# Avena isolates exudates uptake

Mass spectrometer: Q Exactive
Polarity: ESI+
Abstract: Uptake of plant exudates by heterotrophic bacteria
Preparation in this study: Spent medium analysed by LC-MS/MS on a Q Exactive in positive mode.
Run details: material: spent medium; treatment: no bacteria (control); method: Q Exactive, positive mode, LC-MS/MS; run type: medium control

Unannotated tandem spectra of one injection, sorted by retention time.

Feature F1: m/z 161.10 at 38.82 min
strong (>30%): 161.0967
medium (5-30%): 119.0197 133.0654 137.0307
weak (<5%): 102.8984

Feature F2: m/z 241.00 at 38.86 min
strong (>30%): 213.9933 223.9776 232.0046
medium (5-30%): 55.0368 63.9335 164.8097 180.1922

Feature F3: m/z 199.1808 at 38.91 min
strong (>30%): 74.0975 100.0767 199.1815
medium (5-30%): 69.0710 111.1177

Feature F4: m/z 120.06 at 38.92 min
strong (>30%): 120.0565
medium (5-30%): 91.0552
weak (<5%): 65.0397 72.9216

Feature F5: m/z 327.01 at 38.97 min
strong (>30%): 98.9851 174.9928
medium (5-30%): 251.0015

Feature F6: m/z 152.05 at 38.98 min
strong (>30%): 152.0479
medium (5-30%): 58.0662 59.0741
weak (<5%): 97.0656

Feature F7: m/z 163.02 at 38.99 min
strong (>30%): 163.0189
medium (5-30%): 105.0345 121.0086 139.0192
weak (<5%): 53.9814 68.8883 79.9364

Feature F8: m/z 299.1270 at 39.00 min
strong (>30%): 130.9390 187.0019
medium (5-30%): 153.0139 243.0648

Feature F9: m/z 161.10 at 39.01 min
strong (>30%): 119.0197 161.0968
medium (5-30%): 88.0767 133.0658 137.0303
weak (<5%): 110.8794

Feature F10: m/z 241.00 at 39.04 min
strong (>30%): 213.9938
medium (5-30%): 61.9109 62.0062 223.9789 232.0046

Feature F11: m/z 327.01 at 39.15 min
strong (>30%): 98.9851 174.9928
medium (5-30%): 251.0013
weak (<5%): 86.0335 247.0595

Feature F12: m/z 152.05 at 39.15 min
strong (>30%): 152.0479
medium (5-30%): 58.0664 59.0741
weak (<5%): 107.0863

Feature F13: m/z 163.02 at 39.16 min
strong (>30%): 163.0189
medium (5-30%): 105.0343 121.0078 139.0191
weak (<5%): 71.9246 135.0809

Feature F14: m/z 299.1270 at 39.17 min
strong (>30%): 130.9393 187.0019
medium (5-30%): 153.0143 243.0652
weak (<5%): 57.0708 207.8403

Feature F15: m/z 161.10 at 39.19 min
strong (>30%): 161.0969
medium (5-30%): 119.0197 133.0654 133.1015 137.0302

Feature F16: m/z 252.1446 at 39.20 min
strong (>30%): 98.9851 104.1082 252.1444
medium (5-30%): 174.9927 241.9881
weak (<5%): 59.0506 73.9838 88.9036 99.1225 241.8516

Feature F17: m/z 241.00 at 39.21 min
strong (>30%): 213.9931 223.9772 232.0044
medium (5-30%): 62.0183 80.8857 111.9663 226.9726

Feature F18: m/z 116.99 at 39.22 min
strong (>30%): 70.0663 88.0767 98.9762 116.9867
medium (5-30%): 56.9659 58.0663 59.0741 71.9530
weak (<5%): 59.0503 89.0801

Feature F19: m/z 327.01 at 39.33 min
strong (>30%): 98.9850 174.9930
medium (5-30%): 251.0015
weak (<5%): 116.9951

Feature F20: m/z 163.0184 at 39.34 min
strong (>30%): 163.0189
medium (5-30%): 105.0345 121.0088 139.0187

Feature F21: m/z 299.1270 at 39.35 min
strong (>30%): 130.9393 187.0020
medium (5-30%): 153.0141 243.0650

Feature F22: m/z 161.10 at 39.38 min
strong (>30%): 161.0968
medium (5-30%): 72.9926 78.9918 119.0199 133.0656

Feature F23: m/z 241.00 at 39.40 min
strong (>30%): 213.9940 223.9782
medium (5-30%): 90.0601

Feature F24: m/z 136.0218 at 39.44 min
strong (>30%): 136.0223
medium (5-30%): 81.0709
weak (<5%): 57.0709 93.0709 95.0864 116.9874

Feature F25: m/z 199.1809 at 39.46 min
strong (>30%): 74.0975 199.1817
medium (5-30%): 69.0711 100.0766 111.1177
weak (<5%): 72.0457 117.1030

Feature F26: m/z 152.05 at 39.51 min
strong (>30%): 152.0478
medium (5-30%): 58.0663 59.0740
weak (<5%): 107.0860 109.1015

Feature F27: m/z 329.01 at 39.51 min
strong (>30%): 98.9852 174.9929
medium (5-30%): 176.9903 252.9986

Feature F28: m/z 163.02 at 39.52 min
strong (>30%): 163.0190
medium (5-30%): 105.0343 139.0185
weak (<5%): 61.9321 74.0037 121.0089

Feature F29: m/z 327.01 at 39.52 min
strong (>30%): 98.9851 174.9929
medium (5-30%): 251.0009
weak (<5%): 58.8992 78.0970 79.9749 83.0313 87.0430

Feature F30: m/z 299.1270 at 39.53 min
strong (>30%): 130.9392 187.0019
medium (5-30%): 153.0137 243.0649
weak (<5%): 57.0711 114.9626

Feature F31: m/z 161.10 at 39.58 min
strong (>30%): 161.0969
medium (5-30%): 88.0768 119.0196 133.0652 137.0310

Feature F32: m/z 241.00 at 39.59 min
strong (>30%): 213.9934 223.9779
medium (5-30%): 232.0040

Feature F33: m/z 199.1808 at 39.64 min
strong (>30%): 74.0975 100.0765 199.1814
medium (5-30%): 69.0709 111.1177
weak (<5%): 154.1348

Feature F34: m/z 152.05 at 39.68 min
strong (>30%): 152.0480
medium (5-30%): 58.0663 59.0741
weak (<5%): 107.0863 134.0605

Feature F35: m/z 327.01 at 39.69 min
strong (>30%): 98.9851 174.9927
medium (5-30%): 251.0010
weak (<5%): 147.9036 212.8767

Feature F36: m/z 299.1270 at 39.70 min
strong (>30%): 130.9391 187.0020
medium (5-30%): 153.0139 243.0655
weak (<5%): 76.8994 243.0876

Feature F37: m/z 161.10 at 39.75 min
strong (>30%): 161.0969
medium (5-30%): 119.0197 133.0655 137.8887

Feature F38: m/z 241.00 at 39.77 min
strong (>30%): 126.8628 213.9936 223.9776 232.0019
medium (5-30%): 81.9304 101.8877 217.8890

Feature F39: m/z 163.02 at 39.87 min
strong (>30%): 163.0188
medium (5-30%): 105.0342 121.0087 139.0189
weak (<5%): 86.8720

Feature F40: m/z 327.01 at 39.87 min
strong (>30%): 98.9851 174.9928
medium (5-30%): 251.0007

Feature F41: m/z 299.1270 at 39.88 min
strong (>30%): 130.9393 187.0021
medium (5-30%): 153.0137 243.0637
weak (<5%): 57.0709 174.1976

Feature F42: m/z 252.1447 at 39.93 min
strong (>30%): 98.9850 104.1078 252.1440
weak (<5%): 54.9780 93.0182 101.0437 122.0605 176.9903

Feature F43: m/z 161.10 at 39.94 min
strong (>30%): 161.0967
medium (5-30%): 119.0198 133.0656 137.0302
weak (<5%): 71.0907 77.9334

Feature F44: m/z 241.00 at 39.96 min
strong (>30%): 213.9939 223.9774 232.0039
medium (5-30%): 180.8283 205.2245 212.9021

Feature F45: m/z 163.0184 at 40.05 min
strong (>30%): 163.0189
medium (5-30%): 105.0342 121.0084 139.0189
weak (<5%): 130.0614

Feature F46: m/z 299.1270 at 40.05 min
strong (>30%): 130.9392 187.0019
medium (5-30%): 153.0143 243.0646
weak (<5%): 75.9089 85.8814 137.9393 167.7987 267.2319

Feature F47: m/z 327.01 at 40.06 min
strong (>30%): 98.9851 174.9933
medium (5-30%): 251.0016
weak (<5%): 139.9708 156.8420 212.8872 246.8839

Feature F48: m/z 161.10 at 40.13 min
strong (>30%): 119.0196 161.0967
medium (5-30%): 87.0244 121.8827 139.0183
weak (<5%): 66.0471

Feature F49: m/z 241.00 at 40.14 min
strong (>30%): 213.9925 223.9792 232.0032
medium (5-30%): 225.0343

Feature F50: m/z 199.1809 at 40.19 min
strong (>30%): 74.0975 100.0767 199.1818
medium (5-30%): 69.0709 111.1177
weak (<5%): 72.0456 83.0868 117.1027

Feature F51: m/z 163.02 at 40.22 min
strong (>30%): 163.0190
medium (5-30%): 105.0342 139.0188
weak (<5%): 72.0457 86.8763 121.0085 124.8955

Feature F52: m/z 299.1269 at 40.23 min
strong (>30%): 130.9395 187.0018
medium (5-30%): 153.0138 243.0643

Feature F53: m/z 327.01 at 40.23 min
strong (>30%): 98.9850 174.9931
medium (5-30%): 251.0011
weak (<5%): 55.9265 101.0179 114.9028 159.8904 305.9373

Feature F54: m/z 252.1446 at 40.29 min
strong (>30%): 98.9850 104.1078 252.1440
medium (5-30%): 69.0347 132.1023

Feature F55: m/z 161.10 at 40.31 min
strong (>30%): 161.0968
medium (5-30%): 81.0826 119.0197 133.0659 133.1022 137.0299
weak (<5%): 51.9014 122.0295

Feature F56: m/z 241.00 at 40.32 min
strong (>30%): 213.9936 232.0046
medium (5-30%): 59.0497 160.8726 181.0137 223.9795 230.9490

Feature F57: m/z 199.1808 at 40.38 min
strong (>30%): 74.0975 100.0766 199.1816
medium (5-30%): 69.0710 111.1175 154.1346
weak (<5%): 60.0818 95.0612 175.9863

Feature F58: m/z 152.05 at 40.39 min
strong (>30%): 152.0479
medium (5-30%): 58.0662 59.0741
weak (<5%): 107.0864 109.1020

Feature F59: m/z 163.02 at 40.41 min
strong (>30%): 163.0189
medium (5-30%): 105.0342 139.0190
weak (<5%): 54.0069 82.0381 121.0084

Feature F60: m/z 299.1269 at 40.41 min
strong (>30%): 130.9393 187.0020
medium (5-30%): 153.0141 243.0642
